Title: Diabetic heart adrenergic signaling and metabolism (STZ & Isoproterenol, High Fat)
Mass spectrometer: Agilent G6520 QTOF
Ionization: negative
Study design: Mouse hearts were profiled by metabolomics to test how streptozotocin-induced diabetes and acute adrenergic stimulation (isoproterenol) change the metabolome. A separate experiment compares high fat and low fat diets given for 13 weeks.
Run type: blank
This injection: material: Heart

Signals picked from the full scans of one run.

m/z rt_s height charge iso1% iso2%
338.894 1457 1.3e3 - - -
711.940 1457 7.8e2 - - -
1010.004 1457 6.3e2 - - -
293.892 1458 1.3e3 - - -
276.932 1458 8.3e2 - - -
283.264 1458 6.9e2 - - -
316.886 1458 6.3e2 - - -
188.941 1458 5.2e2 - - -
283.261 1459 5.8e2 - - -
313.908 1460 7.7e2 - - -
330.917 1461 1.2e3 - - -
289.909 1462 8.4e2 - - -
134.895 1462 7.5e2 - - -
338.986 1462 5.9e2 - - -
578.814 1463 6.1e2 - - -
176.045 1464 1.1e3 - - -
433.296 1464 9.6e2 - - -
270.901 1464 5.7e2 - - -
959.975 1466 6.9e2 - - -
439.879 1466 6.9e2 - - -
197.959 1466 5.5e2 - - -
128.035 1467 9.0e2 - - -
317.888 1467 5.4e2 - - -
294.892 1468 1.1e3 - - -
366.890 1468 9.8e2 - - -
372.974 1468 6.1e2 - - -
297.823 1468 5.7e2 - - -
536.807 1469 5.3e2 - - -
475.845 1469 5.1e2 - - -
380.906 1470 9.1e2 - - -
332.859 1470 5.8e2 - - -
120.039 1470 5.6e2 - - -
693.972 1470 5.5e2 - - -
174.058 1471 6.5e2 - - -
215.912 1471 5.3e2 - - -
398.863 1472 1.0e3 - - -
290.902 1472 7.2e2 - - -
959.965 1472 5.8e2 - - -
280.907 1474 6.1e2 - - -
518.847 1475 6.3e2 - - -
